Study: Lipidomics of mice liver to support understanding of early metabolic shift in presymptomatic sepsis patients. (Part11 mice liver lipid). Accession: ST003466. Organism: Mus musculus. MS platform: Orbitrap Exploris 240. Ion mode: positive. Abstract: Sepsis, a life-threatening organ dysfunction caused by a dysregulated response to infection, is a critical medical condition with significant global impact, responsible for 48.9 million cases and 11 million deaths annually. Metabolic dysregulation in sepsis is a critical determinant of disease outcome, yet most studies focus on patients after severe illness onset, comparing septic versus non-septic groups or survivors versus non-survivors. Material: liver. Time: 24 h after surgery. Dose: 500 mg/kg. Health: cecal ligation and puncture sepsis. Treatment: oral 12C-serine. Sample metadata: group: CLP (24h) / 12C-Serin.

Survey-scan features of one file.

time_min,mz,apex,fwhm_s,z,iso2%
15.22,882.753,5.7e5,7,1,-
15.22,869.741,3.6e5,7,-,-
15.22,958.789,2.8e5,5,1,-
15.22,760.646,2.7e5,4,1,-
15.22,947.789,1.3e5,9,-,-
15.23,945.774,2.3e5,4,-,-
15.23,908.790,1.7e5,3,-,-
15.23,839.623,1.5e5,17,-,-
15.24,842.246,3.4e5,3,1,-
15.24,841.245,1.5e5,3,-,-
15.25,861.636,7.1e5,10,1,23
15.25,906.850,1.6e5,5,1,-
15.26,845.663,8.1e5,11,1,-
15.26,1493.023,7.7e5,5,1,-
15.26,966.756,3.2e5,4,1,-
15.26,987.683,2.2e5,3,1,-
15.26,971.709,1.9e5,5,1,-
15.28,1466.492,3.2e5,3,1,-
15.28,911.655,2.6e5,11,1,-
15.28,895.679,2.5e5,11,1,38
15.28,1497.975,1.8e5,4,1,-
15.28,1452.460,1.5e5,3,1,97
15.29,922.785,9.7e5,7,1,23
15.29,908.770,6.0e5,5,1,-
15.29,895.757,3.7e5,7,-,-
15.29,1156.402,1.7e5,3,1,104
15.30,871.679,1.3e6,5,1,21
15.30,887.652,1.2e6,6,1,22
15.31,712.645,3.2e5,14,1,-
15.32,916.739,1.2e6,5,1,-
15.32,921.695,7.6e5,5,1,-
15.32,937.668,7.4e5,5,1,-
15.32,972.800,4.3e5,7,1,-
15.32,717.600,1.9e5,11,1,-
15.34,913.668,1.1e6,13,1,-
15.34,898.699,7.5e5,12,-,-
15.34,768.707,2.0e5,17,-,-
15.36,963.684,1.4e6,5,1,32
15.36,998.817,9.6e5,5,1,26
15.36,984.800,6.1e5,5,1,-
15.36,995.331,1.4e5,8,1,75
15.39,970.786,7.3e5,5,1,-
15.39,764.676,6.2e5,5,1,16
15.39,820.737,4.1e5,5,1,14
15.39,769.632,3.8e5,5,1,-
15.39,1048.835,2.6e5,4,1,-
15.39,785.608,2.4e5,4,1,-
15.39,806.723,1.9e5,5,1,-
15.39,875.652,1.5e5,9,-,-
15.40,992.773,7.6e5,4,1,27
15.40,1013.699,4.5e5,4,1,37
15.40,997.728,4.2e5,4,1,-
15.40,1447.961,3.4e5,5,1,47
15.40,1020.803,2.6e5,3,1,38
15.40,1034.818,2.0e5,5,1,-
15.40,854.723,1.3e5,11,1,-
15.41,790.692,1.4e6,9,1,26
15.41,1443.006,9.4e5,5,1,46
15.41,795.647,8.0e5,9,1,18
15.41,811.622,5.4e5,9,1,21
15.41,878.255,4.8e5,3,2,-
15.41,1129.317,3.1e5,4,1,70
15.41,1425.980,1.6e5,5,1,-
15.42,832.739,4.2e5,8,1,-
15.42,1128.315,2.6e5,4,-,-
15.43,846.753,7.4e5,9,1,18
15.43,1495.948,2.4e5,5,1,46
15.44,1473.976,1.1e6,5,1,42
15.44,1451.995,5.6e5,5,1,50
15.44,1489.943,1.6e5,4,2,-
15.45,837.637,1.3e6,6,1,23
15.45,858.755,1.1e6,5,1,-
15.45,934.786,6.6e5,11,-,-
15.45,845.740,5.8e5,8,-,-
15.45,936.796,2.2e5,5,1,-
15.46,897.695,1.2e6,13,-,-
15.46,1484.449,8.4e5,4,1,-
15.46,949.804,6.5e5,5,-,-
15.46,1495.039,3.3e5,5,1,-
15.46,623.002,1.6e5,3,2,-
15.46,1491.444,1.6e5,3,-,-
15.46,890.723,1.4e5,3,-,-
15.50,779.246,1.4e5,13,-,-
15.51,959.783,1.8e5,3,-,-
15.51,245.100,1.6e5,80,-,-
15.53,884.770,1.4e6,7,1,-
15.53,968.770,8.4e5,5,1,-
15.53,973.726,5.3e5,5,1,22
15.53,1024.832,2.9e5,4,1,-
15.53,994.787,2.7e5,4,1,79
15.53,999.745,1.5e5,4,-,-
15.54,989.699,4.7e5,5,1,40
15.54,1010.816,2.0e5,3,1,-
15.54,910.663,1.5e5,10,-,-
15.55,749.547,1.4e5,9,-,-
15.55,811.104,1.3e5,37,-,-
15.56,915.264,8.8e5,4,-,-
15.56,909.767,4.0e5,7,-,-
15.56,919.263,2.4e5,3,-,-
15.56,720.538,1.4e5,28,-,-
15.57,740.553,1.8e5,9,-,-
15.57,789.578,1.4e5,17,-,-
15.57,730.535,1.4e5,7,-,-
15.58,804.707,2.9e5,6,-,-
15.58,758.568,1.8e5,15,-,-
15.58,809.663,1.6e5,6,-,-
15.58,780.571,1.4e5,4,-,-
15.58,753.562,1.4e5,13,-,-
15.58,335.279,1.3e5,22,-,-
15.60,600.468,1.7e5,36,-,-
15.60,1035.684,1.6e5,12,-,-
15.60,791.586,1.5e5,8,-,-
15.61,935.785,4.9e5,8,-,-
15.61,203.086,4.0e5,8,-,-
15.61,760.463,2.1e5,50,-,-
15.61,731.535,1.9e5,5,-,-
15.61,1069.351,1.6e5,3,1,-
15.61,687.506,1.5e5,9,-,-
15.61,832.505,1.3e5,20,-,-
15.62,781.581,1.8e5,24,-,-
15.62,934.879,1.6e5,7,-,-
15.62,406.121,1.4e5,11,-,-
15.62,849.519,1.4e5,11,-,-
15.63,709.516,2.8e5,29,-,-
15.63,721.539,2.0e5,5,-,-
15.63,662.832,1.5e5,7,-,-
15.63,1449.976,1.4e5,5,-,-
15.64,1445.022,4.3e5,5,1,31
15.64,835.678,3.3e5,5,1,-
15.64,887.788,2.5e5,5,-,-
15.64,1206.332,2.0e5,2,-,-
15.64,1202.334,2.0e5,4,-,-
15.64,424.363,1.9e5,44,-,-
15.64,701.860,1.7e5,10,-,-
15.65,1471.037,8.1e5,5,1,44
15.65,830.724,5.6e5,5,1,-
15.65,1203.335,3.1e5,3,1,43
15.65,1475.991,2.9e5,5,1,-
15.65,985.795,2.5e5,4,-,-
15.65,851.652,1.6e5,6,1,-
15.66,971.787,4.6e5,7,-,-
15.67,856.739,5.8e5,8,1,-
15.67,973.726,4.7e5,4,1,-
15.69,968.770,7.9e5,4,1,-
15.69,989.699,4.5e5,4,1,-
15.69,996.799,3.0e5,5,-,-
15.69,1024.831,3.0e5,3,1,-
15.69,994.786,2.5e5,5,1,-
15.69,1026.845,2.1e5,5,1,-
15.69,1015.716,1.7e5,4,-,-
15.69,999.742,1.5e5,3,1,-
15.69,1010.817,1.5e5,3,1,-
15.69,1012.830,1.5e5,5,1,-
15.70,970.784,6.3e5,6,-,-
15.70,975.742,4.0e5,5,1,-
15.70,766.693,3.7e5,5,1,-
15.70,861.694,3.5e5,7,1,17
15.70,796.739,2.4e5,10,-,-
15.70,877.668,2.1e5,5,1,-
15.70,745.629,1.5e5,4,1,-
15.71,740.676,3.4e5,12,1,22
15.71,822.751,2.2e5,6,-,-
15.71,771.647,2.0e5,5,-,-
15.71,865.658,1.6e5,3,-,-
15.72,952.274,7.9e5,4,2,-
15.72,216.923,2.3e5,25,-,-
15.72,1306.440,1.4e5,3,-,-
15.73,887.709,4.0e5,5,1,25
15.73,903.682,2.2e5,5,1,-
15.74,797.663,1.3e6,5,1,16
15.74,813.637,7.9e5,4,1,19
15.74,882.754,6.7e5,5,1,-
15.74,906.754,3.0e5,4,1,-
15.74,927.683,1.8e5,5,1,-
15.74,424.897,1.5e5,38,-,-
15.74,911.713,1.4e5,3,-,-
15.75,848.768,1.4e6,5,1,14
15.75,834.754,5.5e5,5,1,-
15.75,739.887,1.8e5,7,-,-
15.75,701.193,1.4e5,20,-,-
15.76,932.768,2.7e5,4,1,-
15.76,990.840,2.6e5,3,-,-
15.76,344.228,1.7e5,76,-,-
15.76,934.783,1.6e5,4,-,-
15.78,951.742,1.3e6,4,1,-
15.78,967.715,9.9e5,5,1,33
15.78,1002.847,9.2e5,4,1,43
15.78,975.820,4.0e5,6,-,-
15.78,859.753,2.7e5,4,-,-
15.78,779.246,2.3e5,5,-,-
15.78,979.842,2.2e5,5,-,-
15.78,1006.720,1.6e5,15,-,-
15.78,565.354,1.6e5,7,-,-
15.78,761.467,1.6e5,3,-,-
15.78,610.184,1.4e5,31,-,-
15.79,907.653,1.6e5,4,-,-
15.79,623.803,1.4e5,5,-,-
15.79,801.585,1.4e5,7,-,-
15.80,885.768,4.8e5,7,-,-
15.80,637.018,3.3e5,3,-,-
15.80,543.340,1.7e5,5,-,-
15.80,596.223,1.4e5,6,-,-
15.81,949.728,4.3e5,4,1,-
15.81,996.803,3.8e5,4,1,47
15.81,934.672,3.1e5,5,-,-
15.81,740.556,2.2e5,5,-,-
15.81,744.452,1.7e5,24,-,-
15.81,778.578,1.4e5,4,-,-
15.82,930.832,4.0e5,3,-,-
15.82,720.873,2.3e5,14,-,-
15.82,927.189,2.2e5,6,-,-
15.82,521.328,1.6e5,24,-,-
15.82,682.180,1.5e5,29,-,-
15.83,944.770,1.1e6,4,1,-
15.83,970.785,8.1e5,5,1,-
15.83,1000.831,3.7e5,4,1,-
15.83,933.668,2.8e5,5,-,-
15.83,540.447,1.9e5,134,-,-
15.83,533.280,1.8e5,11,-,-
15.83,602.448,1.6e5,9,-,-
15.84,972.800,9.6e5,5,1,-
15.84,662.496,2.8e5,11,-,-
15.84,935.671,2.6e5,6,-,-
15.84,978.762,2.4e5,4,-,-
15.84,716.437,1.9e5,31,-,-
15.84,584.473,1.7e5,54,-,-
15.85,989.282,1.1e6,4,2,-
15.85,614.484,3.1e5,24,-,-
15.85,810.603,2.5e5,7,-,-
15.85,496.420,2.4e5,9,-,-
15.85,484.384,2.4e5,33,-,-
15.85,701.525,2.3e5,7,-,-
15.85,818.596,1.6e5,8,-,-
15.85,239.149,1.5e5,88,-,-
15.86,868.739,8.3e5,4,1,-
15.86,1277.355,2.8e5,3,-,-
15.86,223.064,2.3e5,5,-,-
15.86,558.421,2.2e5,35,-,-
15.87,937.801,1.0e6,5,-,-
15.87,203.086,7.3e5,10,-,-
15.87,911.783,7.3e5,7,-,-
15.87,910.784,6.7e5,5,-,-
15.87,960.687,4.0e5,7,1,-
15.87,959.683,4.0e5,4,-,-
15.87,987.707,3.2e5,5,-,-
15.87,227.451,2.2e5,9,-,-
15.87,694.519,2.2e5,16,-,-
15.89,966.846,8.0e5,6,1,-
15.89,981.867,5.1e5,4,-,-
15.89,526.431,4.1e5,53,1,-
15.89,908.768,3.6e5,4,-,-
15.89,371.101,3.2e5,17,-,-
15.89,759.896,2.5e5,8,-,-
15.89,848.515,2.5e5,18,-,-
15.89,754.691,2.2e5,7,-,-
15.89,214.089,1.9e5,23,-,-
15.90,468.390,3.5e5,46,-,-
15.90,740.220,2.0e5,13,-,-
15.90,805.491,2.0e5,5,-,-
15.90,706.519,1.8e5,4,-,-
15.90,554.176,1.5e5,10,-,-
15.91,726.643,3.7e5,6,-,-
15.91,770.706,2.9e5,6,-,-
15.91,780.708,2.0e5,5,-,-
15.91,665.499,1.8e5,15,-,-
15.91,327.201,1.6e5,11,-,-
15.92,801.587,3.0e5,5,-,-
15.92,432.280,2.1e5,15,-,-
15.92,961.798,2.0e5,3,-,-
15.92,521.328,2.0e5,4,-,-
15.92,743.546,2.0e5,3,-,-
15.92,687.506,1.8e5,5,-,-
15.93,806.723,5.0e5,7,1,-
15.93,764.570,2.2e5,3,-,-
15.93,817.611,1.7e5,3,-,-
15.94,832.738,1.3e6,5,1,-
15.94,837.694,4.4e5,5,1,-
15.94,889.805,3.3e5,5,-,-
15.94,853.668,2.6e5,5,-,-
15.94,495.428,1.8e5,3,-,-
15.94,684.203,1.4e5,6,-,-
15.95,245.099,1.6e5,11,-,-
15.95,272.944,1.5e5,8,-,-
15.95,839.623,1.3e5,6,-,-
15.96,977.759,1.9e5,5,1,-
15.96,356.909,1.6e5,52,-,-
15.97,863.710,1.3e6,5,1,20
15.97,879.684,8.1e5,5,1,24
15.97,994.734,1.3e5,3,-,-
15.98,721.553,1.1e6,9,1,13
15.98,915.820,7.1e5,5,-,-
15.98,1026.293,6.3e5,3,2,-
15.99,889.726,1.1e6,5,1,14
15.99,708.586,1.5e5,5,-,-
16.01,905.699,6.6e5,5,1,29
16.02,685.436,1.7e5,9,-,-
16.03,1004.864,1.0e6,5,1,37
16.03,970.734,6.8e5,5,-,-
16.03,1352.372,1.8e5,3,1,-
16.03,1350.372,1.6e5,3,-,-
16.03,732.547,1.4e5,9,-,-
16.04,953.757,1.3e6,5,1,27
16.04,979.775,3.7e5,5,1,-
16.04,836.770,3.3e5,6,1,-
16.04,815.652,2.7e5,3,1,-
16.04,1030.879,2.6e5,5,1,-
16.04,543.340,1.4e5,9,-,-
16.05,939.820,1.2e6,5,-,-
16.05,850.779,8.8e5,6,1,-
16.05,974.816,8.6e5,9,1,-
16.05,799.678,6.7e5,4,1,-
16.05,991.851,4.0e5,5,1,-
16.05,824.770,3.8e5,9,1,-
16.05,995.741,2.5e5,5,1,-
16.05,778.579,1.5e5,3,-,-
16.06,794.723,1.4e6,5,1,21
16.06,768.708,5.7e5,7,1,-
16.06,910.785,3.0e5,6,-,-
16.06,937.798,2.7e5,4,-,-
16.06,745.549,1.8e5,4,-,-
16.06,722.583,1.4e5,3,-,-
16.07,752.562,3.1e5,6,-,-
16.07,682.179,2.2e5,6,-,-
16.07,565.354,2.1e5,3,-,-
16.07,797.929,1.7e5,5,-,-
16.08,514.395,2.5e5,4,-,-
16.09,910.668,3.3e5,4,-,-
16.09,470.368,1.9e5,3,-,-
16.09,354.285,1.7e5,15,-,-
16.11,909.666,3.3e5,2,-,-
16.12,1063.802,1.2e6,3,2,-
16.12,936.686,7.2e5,3,1,-
16.12,887.786,6.9e5,7,-,-
16.12,570.458,3.4e5,16,-,-
16.13,935.683,5.9e5,6,-,-
16.13,944.850,5.7e5,5,-,-
16.13,681.484,2.6e5,11,-,-
16.14,873.884,9.6e5,4,-,-
16.14,873.684,8.2e5,3,-,-
16.14,946.718,7.7e5,5,-,-
16.14,700.596,5.0e5,9,-,-
16.14,218.195,4.3e5,4,-,-
16.14,227.450,4.0e5,7,-,-
16.14,701.525,3.1e5,10,-,-
16.15,962.704,9.4e5,5,1,-
16.15,886.785,8.3e5,6,-,-
16.15,961.699,3.7e5,5,-,-
16.15,452.395,2.8e5,11,-,-
16.15,752.560,2.7e5,7,-,-
16.15,218.190,2.4e5,4,-,-
16.15,426.343,2.3e5,11,-,-
16.16,913.797,1.1e6,5,-,-
16.16,968.863,9.8e5,5,1,-
16.16,782.723,8.0e5,7,-,-
16.16,912.799,7.4e5,7,-,-
16.16,972.731,5.0e5,3,-,-
16.17,982.877,9.1e5,7,1,-
16.17,496.421,3.0e5,9,-,-
16.18,990.849,5.1e5,4,1,-
16.18,745.216,2.0e5,3,-,-
16.19,1004.863,1.1e6,5,1,-
16.19,901.727,6.8e5,3,1,-
16.19,977.835,4.5e5,6,-,-
16.19,938.816,4.3e5,3,-,-
16.19,396.332,2.2e5,26,-,-
16.19,716.437,1.7e5,11,-,-
16.20,953.757,1.3e6,4,1,-
16.20,969.731,8.8e5,5,1,-
16.20,917.700,4.8e5,3,1,-
16.20,838.785,3.5e5,5,1,-
16.20,808.739,3.4e5,7,1,-
16.20,787.677,2.0e5,5,-,-
16.20,759.570,1.7e5,10,-,-
16.20,1427.391,1.6e5,3,-,-
16.20,767.563,1.6e5,6,-,-
16.20,243.942,1.4e5,11,-,-
16.20,520.333,1.4e5,10,-,-
16.22,783.726,1.9e5,7,-,-
16.22,782.084,1.7e5,11,-,-
16.22,1424.389,1.6e5,3,-,-
16.22,813.694,1.5e5,5,-,-
16.23,979.773,2.0e5,4,-,-
16.23,272.944,1.4e5,11,-,-
16.24,1100.812,7.6e5,3,2,-
16.24,839.709,5.0e5,5,1,20
16.24,1100.312,3.2e5,3,-,-
16.24,855.683,2.4e5,5,1,-
16.24,937.288,1.4e5,3,-,-
16.24,938.287,1.4e5,3,-,-
16.25,891.819,3.1e5,5,-,-
16.25,722.583,1.7e5,11,-,-
16.26,865.726,1.4e6,5,1,22
16.26,917.836,8.6e5,5,-,-
16.26,881.699,8.1e5,5,1,25
16.26,863.784,1.9e5,5,-,-
16.27,891.741,1.1e6,5,1,19
16.27,705.582,4.0e5,13,1,-
16.28,951.820,1.3e6,6,-,-
16.28,955.773,1.1e6,5,1,20
16.28,971.746,7.9e5,5,1,32
